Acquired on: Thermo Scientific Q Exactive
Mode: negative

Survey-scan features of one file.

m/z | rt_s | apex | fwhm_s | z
117.069 | 642 | 5.0e5 | 29 | 1
126.905 | 643 | 6.6e5 | 17 | -
292.034 | 643 | 3.9e5 | 26 | -
116.023 | 643 | 6.4e5 | 8 | 1
134.895 | 643 | 5.6e5 | 42 | -
201.077 | 645 | 3.2e5 | 10 | -
116.121 | 645 | 3.7e5 | 2 | -
149.055 | 645 | 6.8e5 | 4 | -
116.031 | 646 | 1.3e6 | 4 | -
125.900 | 646 | 6.6e5 | 31 | -
273.053 | 647 | 3.8e5 | 7 | -
252.074 | 647 | 3.6e5 | 7 | -
116.121 | 647 | 4.7e5 | 2 | -
116.112 | 648 | 1.4e6 | 5 | 1
87.045 | 648 | 1.2e6 | 12 | -
116.024 | 648 | 5.5e5 | 7 | -
106.041 | 648 | 4.1e5 | 2 | -
202.072 | 648 | 3.3e5 | 9 | -
119.017 | 649 | 9.2e5 | 3 | -
132.038 | 649 | 8.2e5 | 11 | -
116.119 | 649 | 3.6e5 | 5 | -
113.025 | 649 | 3.4e5 | 14 | -
437.154 | 649 | 2.9e5 | 8 | -
173.009 | 650 | 8.8e5 | 9 | 1
116.110 | 650 | 4.5e5 | 3 | -
126.905 | 650 | 5.4e5 | 3 | -
116.032 | 651 | 1.2e6 | 4 | -
119.017 | 652 | 9.4e5 | 2 | -
189.077 | 652 | 3.8e5 | 9 | -
91.031 | 653 | 2.7e5 | 7 | -
116.120 | 654 | 3.6e5 | 5 | -
116.025 | 654 | 2.9e5 | 2 | -
116.110 | 654 | 5.3e5 | 4 | -
253.087 | 654 | 2.7e5 | 10 | -
116.023 | 655 | 3.3e5 | 3 | -
119.017 | 655 | 9.1e5 | 2 | -
106.041 | 655 | 3.8e5 | 1 | -
125.900 | 656 | 5.5e5 | 1 | -
115.040 | 656 | 1.0e6 | 26 | -
89.043 | 656 | 6.7e5 | 7 | -
103.040 | 656 | 2.5e5 | 3 | -
223.057 | 656 | 2.2e5 | 4 | -
90.019 | 657 | 8.1e5 | 9 | -
91.031 | 657 | 4.5e5 | 4 | -
116.972 | 657 | 3.0e5 | 2 | -
116.032 | 658 | 8.8e5 | 5 | -
175.047 | 658 | 2.3e5 | 10 | -
119.017 | 658 | 8.5e5 | 5 | -
106.041 | 658 | 4.2e5 | 1 | -
100.031 | 659 | 4.4e5 | 7 | -
116.113 | 659 | 3.9e5 | 3 | -
116.973 | 659 | 3.0e5 | 4 | -
89.043 | 659 | 8.2e5 | 4 | -
244.972 | 660 | 3.6e5 | 9 | -
100.031 | 660 | 5.0e5 | 1 | -
247.945 | 662 | 2.4e5 | 9 | -
221.159 | 662 | 2.4e5 | 15 | -
103.040 | 662 | 2.5e5 | 1 | -
91.031 | 663 | 5.6e5 | 6 | -
116.972 | 663 | 2.8e5 | 1 | -
220.946 | 663 | 2.5e5 | 5 | -
301.152 | 663 | 2.5e5 | 27 | -
185.157 | 663 | 9.2e5 | 6 | -
126.905 | 663 | 4.7e5 | 33 | -
145.030 | 663 | 3.3e5 | 16 | -
184.997 | 664 | 1.0e6 | 2 | -
245.223 | 664 | 3.8e5 | 3 | -
212.093 | 664 | 3.7e5 | 13 | -
125.900 | 665 | 5.9e5 | 12 | -
184.994 | 665 | 9.4e5 | 6 | -
92.062 | 665 | 2.5e5 | 2 | -
195.137 | 665 | 2.3e5 | 2 | -
101.024 | 665 | 5.5e5 | 17 | -
116.973 | 665 | 3.1e5 | 2 | -
75.009 | 666 | 8.2e5 | 10 | -
185.159 | 666 | 8.4e5 | 2 | -
145.030 | 667 | 3.3e5 | 22 | -
115.040 | 667 | 7.3e5 | 4 | -
366.150 | 667 | 7.1e5 | 39 | -
112.986 | 668 | 5.5e5 | 3 | -
116.973 | 668 | 3.1e5 | 4 | -
221.156 | 668 | 3.0e5 | 6 | -
92.062 | 668 | 2.5e5 | 5 | -
184.999 | 668 | 2.5e5 | 2 | -
248.194 | 668 | 2.4e5 | 5 | -
185.155 | 669 | 1.1e6 | 8 | -
91.031 | 669 | 7.2e5 | 6 | -
245.217 | 669 | 5.3e5 | 5 | -
125.900 | 669 | 5.2e5 | 2 | -
381.135 | 669 | 3.2e5 | 31 | -
106.041 | 670 | 6.6e5 | 2 | -
244.950 | 670 | 2.3e5 | 12 | -
146.966 | 670 | 4.3e5 | 15 | -
207.058 | 670 | 3.1e5 | 50 | -
116.973 | 670 | 2.6e5 | 3 | -
73.020 | 671 | 4.2e5 | 14 | -
453.163 | 671 | 4.3e5 | 34 | -
125.900 | 671 | 5.0e5 | 1 | -
184.996 | 672 | 1.4e6 | 8 | -
75.009 | 672 | 8.2e5 | 3 | -
115.077 | 672 | 5.4e5 | 161 | -
244.975 | 672 | 6.8e5 | 13 | -
220.948 | 672 | 3.5e5 | 10 | -
92.006 | 672 | 3.2e5 | 7 | -
249.069 | 672 | 2.3e5 | 43 | -
119.017 | 672 | 9.2e5 | 20 | -
165.040 | 672 | 8.0e5 | 42 | -
245.244 | 672 | 2.4e5 | 6 | -
105.989 | 672 | 9.0e5 | 11 | -
185.175 | 672 | 4.3e5 | 3 | -
75.000 | 673 | 7.0e5 | 10 | -
389.121 | 673 | 6.5e5 | 26 | -
125.900 | 673 | 4.7e5 | 2 | -
197.055 | 673 | 3.1e5 | 33 | -
116.033 | 673 | 2.6e5 | 2 | -
195.138 | 673 | 2.3e5 | 4 | -
73.020 | 673 | 4.9e5 | 2 | -
116.112 | 673 | 3.1e5 | 4 | -
207.081 | 673 | 2.2e5 | 6 | -
185.157 | 673 | 1.3e6 | 2 | -
245.220 | 673 | 6.8e5 | 4 | -
128.072 | 673 | 4.2e5 | 34 | -
221.158 | 673 | 3.6e5 | 4 | -
92.063 | 673 | 3.4e5 | 4 | -
248.197 | 673 | 2.8e5 | 4 | -
184.978 | 674 | 4.2e5 | 2 | -
250.076 | 674 | 5.9e5 | 49 | -
106.041 | 674 | 4.1e5 | 2 | -
273.053 | 674 | 3.6e5 | 9 | -
437.154 | 674 | 9.5e5 | 7 | 1
231.082 | 674 | 5.6e5 | 32 | -
187.061 | 674 | 2.6e5 | 9 | -
459.136 | 674 | 2.6e5 | 7 | -
125.900 | 675 | 5.4e5 | 2 | -
116.032 | 675 | 2.8e5 | 2 | -
194.964 | 675 | 2.1e5 | 2 | -
244.976 | 675 | 7.2e5 | 4 | -
185.175 | 675 | 4.1e5 | 2 | -
223.057 | 675 | 4.0e5 | 11 | -
220.948 | 675 | 3.8e5 | 2 | -
202.072 | 675 | 3.7e5 | 9 | -
247.948 | 675 | 2.8e5 | 2 | -
184.979 | 675 | 5.2e5 | 4 | -
185.158 | 676 | 1.4e6 | 2 | -
89.024 | 676 | 1.5e6 | 4 | -
186.081 | 676 | 2.6e5 | 30 | -
156.030 | 676 | 2.1e5 | 7 | -
222.047 | 676 | 1.1e6 | 38 | -
244.973 | 676 | 6.8e5 | 2 | -
148.044 | 676 | 3.9e5 | 5 | -
247.082 | 676 | 2.8e5 | 12 | -
116.973 | 676 | 2.7e5 | 5 | -
91.031 | 677 | 9.4e5 | 3 | -
75.009 | 677 | 8.9e5 | 5 | -
125.900 | 677 | 4.6e5 | 2 | -
365.139 | 677 | 2.5e5 | 28 | -
99.007 | 677 | 6.6e5 | 2 | -
75.000 | 677 | 6.6e5 | 4 | -
144.067 | 677 | 2.4e5 | 10 | -
185.157 | 678 | 1.4e6 | 2 | -
184.998 | 678 | 1.1e6 | 2 | -
185.173 | 678 | 5.3e5 | 5 | -
221.157 | 678 | 3.8e5 | 5 | -
215.033 | 678 | 3.0e5 | 33 | -
248.196 | 678 | 2.8e5 | 2 | -
116.112 | 678 | 2.4e5 | 2 | -
195.137 | 678 | 2.3e5 | 2 | -
233.103 | 678 | 2.8e5 | 7 | -
316.171 | 678 | 2.4e5 | 33 | -
143.024 | 678 | 1.2e6 | 46 | -
75.000 | 678 | 7.0e5 | 15 | -
185.155 | 679 | 1.3e6 | 2 | -
115.040 | 679 | 8.0e5 | 4 | -
73.020 | 679 | 5.0e5 | 5 | -
89.024 | 679 | 1.5e6 | 2 | -
105.989 | 679 | 9.4e5 | 5 | -
129.056 | 679 | 5.6e5 | 4 | -
106.041 | 679 | 4.0e5 | 2 | -
112.986 | 679 | 4.9e5 | 8 | -
189.077 | 680 | 3.0e5 | 9 | -
184.998 | 680 | 1.2e6 | 2 | -
122.045 | 680 | 6.7e5 | 35 | -
125.900 | 680 | 5.3e5 | 4 | -
185.156 | 681 | 1.4e6 | 2 | -
179.056 | 681 | 9.9e5 | 35 | -
183.070 | 681 | 9.5e5 | 32 | -
184.980 | 681 | 5.5e5 | 7 | -
116.111 | 681 | 2.2e5 | 2 | -
89.024 | 681 | 1.4e6 | 2 | -
100.031 | 681 | 1.0e6 | 35 | -
87.009 | 681 | 5.9e5 | 3 | -
104.035 | 681 | 4.3e5 | 35 | -
243.091 | 681 | 3.1e5 | 32 | -
148.052 | 681 | 6.2e5 | 32 | -
131.044 | 681 | 6.0e5 | 24 | -
156.027 | 681 | 5.6e5 | 48 | -
247.102 | 681 | 1.3e6 | 33 | -
115.040 | 681 | 7.4e5 | 1 | -
102.046 | 681 | 2.3e5 | 28 | -
135.048 | 681 | 2.2e5 | 30 | -
244.975 | 682 | 7.6e5 | 5 | -
373.164 | 682 | 4.0e5 | 26 | -
220.948 | 682 | 3.8e5 | 3 | -
193.035 | 682 | 1.2e6 | 33 | 1
378.141 | 682 | 1.2e6 | 35 | -
75.009 | 682 | 9.0e5 | 6 | -
239.077 | 682 | 5.7e5 | 34 | 1
87.027 | 682 | 3.4e5 | 22 | -
369.153 | 682 | 2.5e5 | 23 | -
183.061 | 682 | 2.1e5 | 34 | -
89.024 | 683 | 1.5e6 | 1 | 1
245.221 | 683 | 7.0e5 | 2 | -
221.158 | 683 | 3.7e5 | 3 | -
92.063 | 683 | 3.6e5 | 3 | -
158.939 | 683 | 2.8e5 | 37 | -
244.951 | 683 | 2.6e5 | 7 | -
392.150 | 683 | 2.5e5 | 13 | 1
152.056 | 683 | 2.1e5 | 30 | -
115.040 | 683 | 7.1e5 | 2 | -
103.022 | 683 | 2.6e5 | 24 | -
166.062 | 684 | 1.1e6 | 35 | -
91.031 | 684 | 9.5e5 | 7 | -
75.009 | 684 | 9.3e5 | 2 | -
244.976 | 684 | 7.3e5 | 2 | -
131.035 | 684 | 5.1e5 | 12 | -
211.073 | 684 | 4.4e5 | 27 | -
174.038 | 684 | 2.3e5 | 41 | -
431.181 | 684 | 6.9e5 | 28 | -
117.929 | 684 | 2.4e5 | 55 | -
185.172 | 685 | 5.3e5 | 2 | -
245.244 | 685 | 2.6e5 | 12 | -
565.229 | 685 | 1.5e6 | 36 | -
115.040 | 685 | 7.6e5 | 6 | -
87.009 | 685 | 6.5e5 | 6 | -
564.230 | 685 | 6.2e5 | 30 | -
377.147 | 685 | 5.5e5 | 35 | -
73.029 | 685 | 1.6e6 | 26 | 1
185.156 | 685 | 1.5e6 | 8 | -
245.219 | 685 | 7.5e5 | 7 | -
125.900 | 685 | 6.2e5 | 7 | -
129.056 | 685 | 5.9e5 | 4 | -
92.063 | 685 | 3.7e5 | 7 | -
221.158 | 685 | 3.4e5 | 8 | -
248.196 | 685 | 2.9e5 | 8 | -
89.024 | 686 | 1.6e6 | 3 | -
73.020 | 686 | 4.8e5 | 6 | -
74.044 | 686 | 2.1e5 | 7 | -
118.082 | 686 | 2.2e5 | 10 | -
267.079 | 686 | 1.3e6 | 43 | -
105.989 | 686 | 9.4e5 | 5 | -
381.150 | 686 | 4.2e5 | 33 | -
393.142 | 686 | 4.0e5 | 39 | -
232.083 | 686 | 3.5e5 | 6 | -
303.103 | 686 | 2.2e5 | 10 | -
91.031 | 687 | 8.6e5 | 10 | -
148.044 | 687 | 3.8e5 | 14 | -
205.051 | 687 | 3.7e5 | 43 | -
244.952 | 687 | 2.3e5 | 9 | -
89.024 | 687 | 1.5e6 | 3 | -
184.981 | 687 | 5.3e5 | 3 | -
223.057 | 687 | 3.6e5 | 11 | -
373.126 | 687 | 2.8e5 | 34 | -
191.020 | 687 | 3.2e5 | 52 | -
76.039 | 687 | 2.5e5 | 29 | -
242.052 | 687 | 2.3e5 | 45 | -
112.986 | 688 | 5.5e5 | 6 | -
99.009 | 688 | 4.8e5 | 9 | -
75.009 | 688 | 8.8e5 | 3 | -
145.030 | 688 | 2.8e5 | 13 | -
116.978 | 688 | 2.5e5 | 5 | -
184.995 | 688 | 1.3e6 | 6 | -
244.973 | 688 | 6.6e5 | 6 | -
212.093 | 688 | 4.9e5 | 11 | -
185.160 | 688 | 4.1e5 | 2 | -
220.947 | 688 | 3.2e5 | 6 | -
247.945 | 688 | 2.7e5 | 5 | -
116.973 | 688 | 2.7e5 | 9 | -
106.041 | 689 | 3.2e5 | 2 | -
101.024 | 690 | 6.0e5 | 11 | -
103.040 | 690 | 2.9e5 | 27 | -
289.050 | 690 | 2.5e5 | 47 | -
89.024 | 690 | 1.5e6 | 2 | -
118.023 | 690 | 5.9e5 | 4 | -
247.082 | 690 | 2.5e5 | 37 | -
303.145 | 690 | 2.3e5 | 10 | -
75.009 | 691 | 8.5e5 | 3 | -
275.114 | 691 | 6.2e5 | 13 | -
244.978 | 691 | 4.9e5 | 3 | -
220.951 | 691 | 2.4e5 | 4 | -
247.951 | 691 | 2.3e5 | 4 | -
288.109 | 691 | 3.2e5 | 7 | -
184.997 | 692 | 1.1e6 | 3 | -
92.006 | 692 | 2.6e5 | 6 | -
101.024 | 692 | 5.7e5 | 2 | -
125.900 | 693 | 7.1e5 | 6 | -
245.217 | 693 | 4.2e5 | 4 | -
221.156 | 693 | 2.3e5 | 8 | -
304.061 | 694 | 8.6e5 | 14 | -
103.040 | 694 | 2.6e5 | 4 | -
244.972 | 695 | 3.1e5 | 4 | -
114.056 | 695 | 2.3e5 | 26 | -
148.044 | 696 | 2.9e5 | 36 | -
106.041 | 698 | 3.9e5 | 1 | -
116.973 | 698 | 2.6e5 | 52 | -
248.194 | 698 | 2.2e5 | 9 | -
285.002 | 699 | 4.8e5 | 47 | 1
184.998 | 699 | 3.7e5 | 2 | -
156.030 | 700 | 2.7e5 | 8 | -
106.041 | 701 | 4.5e5 | 1 | -
191.056 | 701 | 2.6e5 | 21 | -
205.072 | 701 | 5.6e5 | 11 | -
233.103 | 702 | 2.4e5 | 9 | -
140.963 | 702 | 2.2e5 | 13 | -
106.041 | 703 | 5.5e5 | 2 | -
126.905 | 704 | 5.0e5 | 72 | -
664.118 | 704 | 2.5e5 | 8 | 1
94.030 | 708 | 9.3e5 | 10 | -
138.020 | 709 | 1.2e6 | 11 | 1
391.572 | 709 | 2.3e5 | 8 | -
784.151 | 711 | 5.4e5 | 9 | -
232.083 | 711 | 2.6e5 | 7 | -
119.017 | 711 | 9.8e5 | 40 | -
86.000 | 712 | 1.6e6 | 125 | -
179.038 | 713 | 8.9e5 | 110 | -
189.041 | 713 | 4.4e5 | 18 | -
288.109 | 715 | 2.3e5 | 8 | -
141.070 | 715 | 2.2e5 | 6 | -
141.072 | 716 | 2.2e5 | 8 | -
140.963 | 717 | 2.2e5 | 2 | -
296.942 | 719 | 6.9e5 | 27 | -
114.936 | 720 | 9.7e5 | 29 | -
181.010 | 720 | 4.1e5 | 60 | -
205.072 | 725 | 6.1e5 | 13 | 1
664.118 | 725 | 4.7e5 | 8 | 1
133.063 | 726 | 2.3e5 | 1 | -
140.964 | 727 | 2.2e5 | 3 | -
133.064 | 728 | 2.4e5 | 3 | -
141.071 | 728 | 2.1e5 | 3 | -
132.966 | 728 | 2.8e5 | 3 | -
172.958 | 729 | 2.4e5 | 65 | -
132.964 | 730 | 2.3e5 | 4 | -
141.070 | 730 | 2.1e5 | 2 | -
133.063 | 730 | 2.8e5 | 2 | -
119.017 | 731 | 9.8e5 | 16 | -
133.063 | 732 | 3.0e5 | 2 | -
141.071 | 732 | 2.2e5 | 2 | -
152.002 | 734 | 3.3e5 | 30 | -
132.965 | 735 | 3.3e5 | 9 | -
140.964 | 735 | 2.2e5 | 9 | -
177.041 | 735 | 3.5e5 | 20 | -
132.868 | 735 | 3.4e5 | 1 | -
298.948 | 735 | 9.9e5 | 18 | 1
347.103 | 736 | 2.7e5 | 14 | 1
142.996 | 739 | 4.0e5 | 123 | -
320.093 | 739 | 1.5e6 | 14 | 1
235.954 | 739 | 4.4e5 | 38 | -
141.070 | 740 | 2.2e5 | 9 | -
100.986 | 740 | 2.2e5 | 73 | -
112.937 | 742 | 1.1e6 | 9 | -
262.093 | 742 | 2.1e5 | 7 | -
193.035 | 743 | 1.5e6 | 32 | -
106.041 | 744 | 3.6e5 | 1 | -
132.965 | 746 | 3.1e5 | 4 | -
140.963 | 746 | 2.1e5 | 6 | -
106.041 | 749 | 2.9e5 | 2 | -
127.897 | 752 | 7.4e5 | 45 | -
133.064 | 753 | 2.9e5 | 4 | -
132.966 | 755 | 3.4e5 | 2 | -
140.964 | 755 | 2.1e5 | 9 | -
118.014 | 759 | 2.1e5 | 35 | -
133.063 | 760 | 4.1e5 | 2 | -
118.014 | 760 | 2.2e5 | 1 | -
305.911 | 761 | 2.2e5 | 6 | -
96.970 | 761 | 1.5e6 | 3 | -
136.892 | 761 | 1.3e6 | 1 | -
132.868 | 761 | 7.7e5 | 1 | -
98.967 | 761 | 5.9e5 | 2 | -
135.895 | 761 | 4.6e5 | 1 | -
134.865 | 761 | 4.5e5 | 1 | -
221.053 | 761 | 3.3e5 | 1 | -
136.863 | 761 | 2.3e5 | 2 | -
132.900 | 761 | 2.2e5 | 1 | -
141.071 | 763 | 2.1e5 | 4 | -
132.965 | 763 | 4.2e5 | 5 | -
133.064 | 764 | 4.7e5 | 4 | -
306.252 | 764 | 2.1e5 | 5 | -
146.104 | 764 | 2.3e5 | 5 | -
146.966 | 765 | 6.0e5 | 8 | -
88.040 | 765 | 4.4e5 | 30 | -
118.014 | 765 | 2.5e5 | 4 | -
132.030 | 765 | 2.5e5 | 6 | -
175.036 | 766 | 3.5e5 | 7 | -
74.025 | 766 | 6.8e5 | 5 | -
114.936 | 767 | 1.4e6 | 6 | -
168.028 | 767 | 1.0e6 | 16 | 1
71.014 | 767 | 2.8e5 | 45 | -
165.019 | 767 | 2.7e5 | 56 | -
133.063 | 767 | 5.4e5 | 4 | -
193.065 | 767 | 2.5e5 | 8 | -
209.042 | 767 | 2.2e5 | 8 | -
